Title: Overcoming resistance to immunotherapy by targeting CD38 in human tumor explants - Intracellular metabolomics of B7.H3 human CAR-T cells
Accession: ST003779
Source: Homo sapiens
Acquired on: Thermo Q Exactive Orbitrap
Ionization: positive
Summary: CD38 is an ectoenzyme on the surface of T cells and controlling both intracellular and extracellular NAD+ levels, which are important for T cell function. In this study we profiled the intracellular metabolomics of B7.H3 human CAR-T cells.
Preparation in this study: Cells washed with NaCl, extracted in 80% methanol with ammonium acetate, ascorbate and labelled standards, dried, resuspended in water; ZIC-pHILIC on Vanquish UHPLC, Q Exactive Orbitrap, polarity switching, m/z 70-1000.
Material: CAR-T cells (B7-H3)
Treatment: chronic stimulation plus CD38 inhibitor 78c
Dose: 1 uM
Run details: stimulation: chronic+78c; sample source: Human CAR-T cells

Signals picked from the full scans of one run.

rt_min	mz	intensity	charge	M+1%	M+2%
7.07	269.077	3.5e5	-	-	-
7.07	313.067	3.5e5	-	-	-
7.07	306.082	3.5e5	-	-	-
7.07	165.066	3.5e5	-	-	-
7.07	368.109	3.4e5	-	-	-
7.07	196.061	3.4e5	-	-	-
7.07	315.119	3.3e5	-	-	-
7.07	197.056	3.2e5	-	-	-
7.07	158.045	3.2e5	-	-	-
7.07	271.104	3.1e5	-	-	-
7.07	290.087	3.1e5	-	-	-
7.07	356.109	3.1e5	-	-	-
7.07	268.093	3.1e5	-	-	-
7.07	303.119	3.0e5	-	-	-
7.07	329.098	2.7e5	-	-	-
7.07	168.066	2.6e5	-	-	-
7.07	282.061	2.6e5	-	-	-
7.07	260.077	2.6e5	-	-	-
7.07	216.050	2.5e5	-	-	-
7.07	101.108	2.4e5	-	-	-
7.07	255.109	2.3e5	-	-	-
7.09	121.040	5.1e5	-	-	-
7.09	328.078	4.2e5	-	-	-
7.09	206.090	3.9e5	-	-	-
7.09	155.045	3.6e5	-	-	-
7.09	279.098	2.9e5	-	-	-
7.09	264.080	2.3e5	-	-	-
7.11	296.149	9.3e5	-	-	-
7.11	200.056	5.7e5	-	-	-
7.11	158.058	3.6e5	-	-	-
7.11	246.061	2.5e5	-	-	-
7.11	290.135	2.3e5	-	-	-
7.12	179.043	5.1e5	-	-	-
7.12	233.066	4.4e5	-	-	-
7.12	294.082	4.0e5	-	-	-
7.12	260.124	3.7e5	-	-	-
7.12	120.060	3.3e5	-	-	-
7.12	332.078	3.0e5	-	-	-
7.12	362.232	2.7e5	-	-	-
7.14	292.114	2.2e6	1	11	-
7.14	72.081	1.6e6	-	-	-
7.14	203.067	7.6e5	-	-	-
7.14	282.083	6.6e5	-	-	-
7.14	165.127	4.1e5	-	-	-
7.14	171.040	3.8e5	-	-	-
7.14	278.114	3.6e5	-	-	-
7.14	76.088	3.3e5	-	-	-
7.14	126.104	2.5e5	-	-	-
7.16	123.097	1.7e6	-	-	-
7.16	110.072	4.5e5	-	-	-
7.16	236.116	3.8e5	-	-	-
7.16	188.103	2.8e5	-	-	-
7.18	217.082	1.9e6	-	-	-
7.18	194.085	1.4e6	-	-	-
7.18	73.076	1.0e6	-	-	-
7.18	158.093	8.8e5	-	-	-
7.18	205.082	8.8e5	-	-	-
7.18	191.103	7.3e5	-	-	-
7.18	358.197	5.8e5	-	-	-
7.18	299.119	3.7e5	-	-	-
7.18	340.133	3.3e5	-	-	-
7.18	207.063	2.8e5	-	-	-
7.18	128.082	2.4e5	-	-	-
7.18	221.104	2.3e5	-	-	-
7.20	325.064	1.1e6	1	12	-
7.20	187.072	9.1e5	-	-	-
7.20	297.119	8.7e5	-	-	-
7.20	260.113	7.9e5	-	-	-
7.20	133.061	2.9e5	-	-	-
7.20	212.085	2.8e5	-	-	-
7.22	182.056	2.9e5	-	-	-
7.24	113.071	1.6e6	-	-	-
7.24	244.094	1.3e6	-	-	-
7.24	165.114	3.9e5	-	-	-
7.24	223.043	2.7e5	-	-	-
7.26	85.029	1.2e6	-	-	-
7.26	183.077	1.2e6	-	-	-
7.26	153.066	8.4e5	-	-	-
7.26	204.106	7.8e5	-	-	-
7.26	128.034	6.7e5	-	-	-
7.26	198.043	5.6e5	-	-	-
7.26	177.066	5.4e5	-	-	-
7.26	156.102	5.3e5	-	-	-
7.26	221.113	5.0e5	-	-	-
7.26	220.129	4.2e5	-	-	-
7.26	161.092	4.2e5	-	-	-
7.26	146.062	3.4e5	-	-	-
7.28	122.079	1.4e6	-	-	-
7.28	121.063	5.5e5	-	-	-
7.28	257.149	3.0e5	-	-	-
7.28	226.082	2.7e5	-	-	-
7.30	90.055	1.5e6	-	-	-
7.30	224.039	8.3e5	-	-	-
7.30	137.082	4.2e5	-	-	-
7.30	120.102	2.8e5	-	-	-
7.30	72.045	2.6e5	-	-	-
7.30	220.108	2.6e5	-	-	-
7.30	308.124	2.4e5	-	-	-
7.32	116.066	8.4e5	-	-	-
7.32	103.058	7.3e5	-	-	-
